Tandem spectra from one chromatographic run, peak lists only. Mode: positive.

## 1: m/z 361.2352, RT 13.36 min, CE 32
361.2406/100, 347.1918/13, 343.2312/12, 325.2215/7, 283.2095/7, 80.9483/6

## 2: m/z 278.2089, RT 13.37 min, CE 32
278.2110/100, 250.0806/6, 236.1742/9, 235.0121/8, 232.9240/10, 208.8826/7, 205.9871/19, 165.9945/6, 105.0703/5, 102.9477/7, 90.9473/10, 84.9595/13, 80.9474/7, 72.9370/13, 55.9348/6

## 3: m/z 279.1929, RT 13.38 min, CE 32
279.1951/100, 265.9409/3, 265.0258/5, 251.0746/4, 247.0159/4, 235.8955/4, 235.0131/8, 233.0701/5, 232.9266/7, 223.0794/2, 218.8654/3, 217.0027/8, 215.0586/4, 208.8830/4, 205.0025/6, 193.0431/2, 186.9908/5, 174.9899/3, 149.0235/30, 145.0170/2, 95.0859/4, 84.9598/10, 80.9479/4, 56.9656/3

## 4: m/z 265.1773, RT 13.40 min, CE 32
265.1811/100, 251.0084/13, 237.9094/9, 236.9565/12, 232.9940/9, 232.9350/4, 227.9479/7, 220.9931/19, 220.9479/6, 206.8692/8, 202.9863/17, 190.9881/6, 146.9757/10, 84.9598/16, 80.9484/4, 72.9376/7, 56.9647/3

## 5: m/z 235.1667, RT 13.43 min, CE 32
221.0303/36, 220.9072/26, 207.0560/100, 206.9267/62, 189.0441/74, 179.1085/35, 176.9169/29, 163.0292/43, 158.9059/38, 145.0161/26, 140.8958/65, 121.1038/19, 106.9638/55, 87.0629/20, 84.9597/81, 80.9484/26, 57.0700/36

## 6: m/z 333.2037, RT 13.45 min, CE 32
319.1337/46, 315.1981/91, 305.8552/27, 302.7680/30, 301.1291/73, 297.1846/31, 220.8832/47, 218.8687/100, 163.0290/31, 144.9571/26, 103.9372/28

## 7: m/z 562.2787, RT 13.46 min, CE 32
544.2690/73, 500.2781/40, 472.2798/29, 469.9519/6, 342.2170/27, 341.2083/100, 285.1522/7, 225.0384/39, 204.7726/7, 80.9483/9

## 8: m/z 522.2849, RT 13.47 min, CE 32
522.2843/26, 504.2711/15, 458.2713/5, 448.2846/100, 430.2719/17, 420.2968/5, 332.1645/10, 312.1578/4, 224.1418/9, 206.0947/7, 202.0491/26, 180.0814/10, 174.0564/20, 168.0799/5, 158.0613/9, 146.0609/5, 130.0660/7, 80.9481/4

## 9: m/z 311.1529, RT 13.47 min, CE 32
296.9146/52, 283.0244/36, 282.8416/35, 225.0422/45, 218.8668/47, 208.8829/35, 84.9595/100, 80.9475/58

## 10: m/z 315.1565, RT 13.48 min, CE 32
315.1542/100, 302.7882/3, 301.1187/5, 301.0514/9, 297.1830/4, 259.0925/4, 255.1194/4, 84.9592/6, 82.9432/3

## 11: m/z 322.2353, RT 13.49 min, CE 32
322.2372/100, 308.9361/16, 290.2088/99, 220.8848/5, 218.8696/10, 208.8844/19, 206.8661/5, 190.8734/10, 102.9493/4, 84.9377/5, 80.9481/5, 72.9374/8

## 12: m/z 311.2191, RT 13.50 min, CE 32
311.2193/100, 296.9169/1, 284.8810/1, 265.0856/1, 265.0156/1, 264.8781/1, 251.0703/2, 237.0916/1, 236.8793/1, 225.0410/1, 223.0765/1, 218.8671/1, 208.8806/1, 195.0814/1, 194.0713/1, 176.9839/1, 146.9734/1, 84.9592/1, 82.9450/1, 80.9473/1

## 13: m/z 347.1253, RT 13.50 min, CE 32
333.8521/57, 312.7448/44, 300.9027/53, 291.1216/86, 273.1076/53, 233.0701/100, 206.9300/68, 146.1831/43, 97.9711/48, 83.1062/47, 80.9479/67

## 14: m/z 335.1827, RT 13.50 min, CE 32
317.1662/100, 303.1371/12, 299.2027/14, 220.1069/17, 216.8752/16, 193.0829/19, 191.8390/10, 90.0306/10, 80.9482/14, 72.9066/11

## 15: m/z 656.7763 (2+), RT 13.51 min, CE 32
865.4385/14, 448.1282/52, 447.1353/81, 406.3827/15, 404.0911/21, 286.0700/100, 268.0584/39, 243.0274/28, 225.0175/14, 208.0379/20, 162.0762/82, 144.0656/13, 142.0273/24, 127.0395/12, 124.0160/17, 107.7017/11

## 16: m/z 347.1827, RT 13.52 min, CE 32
233.0691/100, 86.7739/69

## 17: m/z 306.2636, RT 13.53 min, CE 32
292.9223/16, 291.9502/25, 278.8514/24, 263.9062/19, 246.9047/15, 221.8852/68, 220.8788/57, 219.8678/83, 218.8676/46, 204.8813/20, 203.8737/40, 202.8700/46, 145.1220/16, 84.9598/31, 80.9478/44, 73.0649/100, 67.9345/23

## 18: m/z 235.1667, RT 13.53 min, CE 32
235.1689/100, 220.9502/5, 220.9057/6, 217.1961/8, 207.0551/15, 206.9262/13, 203.0599/4, 189.0447/11, 188.9694/5, 179.1078/9, 163.0290/8, 158.9066/7, 145.0187/6, 140.8954/12, 133.1015/4, 129.1380/5, 107.0857/5, 106.9641/7, 100.9912/7, 95.0859/5, 93.0705/4, 84.9600/12, 57.0702/8, 56.9653/4

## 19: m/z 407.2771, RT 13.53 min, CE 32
407.2807/100, 389.2714/6, 308.2063/4, 229.2901/4, 80.9481/7

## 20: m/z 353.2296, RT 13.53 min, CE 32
353.2332/100, 335.2109/2, 297.0641/1, 274.9779/2, 138.1680/2, 80.9482/2, 52.9124/1

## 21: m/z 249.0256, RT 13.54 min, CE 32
249.3047/1, 249.2759/1, 249.1828/100, 249.0599/1

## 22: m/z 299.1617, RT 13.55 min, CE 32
299.1617/100

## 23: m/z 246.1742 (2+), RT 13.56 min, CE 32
265.1474/5, 257.1421/12, 233.0417/14, 231.9695/25, 219.9334/4, 219.0274/9, 217.9544/52, 213.9598/34, 203.9397/17, 201.9223/22, 201.0181/5, 199.9428/39, 185.9280/15, 183.9121/100, 183.8748/6, 181.9321/5, 175.0638/28, 168.9256/9, 167.9191/9, 165.9011/9, 157.0824/5, 157.0535/18, 135.1175/21, 107.0855/10, 95.0851/8, 93.0695/5, 84.9594/5, 56.9651/10

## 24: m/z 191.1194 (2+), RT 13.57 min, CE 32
149.1326/11, 145.9667/6, 135.1169/100, 127.9562/7, 121.1015/21, 119.0850/5, 107.0857/12, 83.0858/9

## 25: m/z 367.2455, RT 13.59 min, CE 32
367.2462/100, 335.2128/3, 126.7663/2, 80.9479/3, 75.4322/1, 51.3204/2

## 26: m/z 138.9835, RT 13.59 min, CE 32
89.2233/100, 51.0072/91

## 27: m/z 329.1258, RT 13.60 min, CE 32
297.0507/6, 268.2620/7, 176.9912/9, 174.9917/20, 98.9841/100, 80.9480/6

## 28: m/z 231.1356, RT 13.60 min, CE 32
231.1330/100, 217.0318/32, 216.9211/12, 203.0167/10, 199.0245/11, 187.0100/12, 184.9514/13, 169.0064/8, 105.0335/11, 84.9595/23

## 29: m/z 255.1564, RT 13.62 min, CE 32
241.0064/42, 240.9412/12, 231.0240/9, 227.0281/11, 226.9824/25, 226.9414/5, 225.0441/8, 222.9949/59, 213.0105/55, 208.9787/38, 203.9382/7, 198.9301/5, 196.9574/15, 196.9200/13, 194.9993/29, 190.9698/13, 186.9371/9, 183.9124/5, 183.0005/11, 168.9242/6, 166.9479/6, 164.9883/22, 146.9790/12, 139.0735/14, 102.9700/8, 98.9842/6, 84.9598/100, 80.9481/13

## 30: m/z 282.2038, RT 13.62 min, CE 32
253.8846/8, 250.2315/9, 250.1779/100, 225.8913/6, 221.9067/5, 111.0536/6, 84.9601/12

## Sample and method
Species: Homo sapiens
Instrument: Thermo Q Exactive HF-X Orbitrap
Sample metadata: clinical group: low semen quality; birth outcome: Live birth; material: seminal plasma; seminal quality: LSQ; chromatography: Reversed phase; Acquity UPLC HSS T3 C18 (100 x 2.1mm, 1.8um)
Project: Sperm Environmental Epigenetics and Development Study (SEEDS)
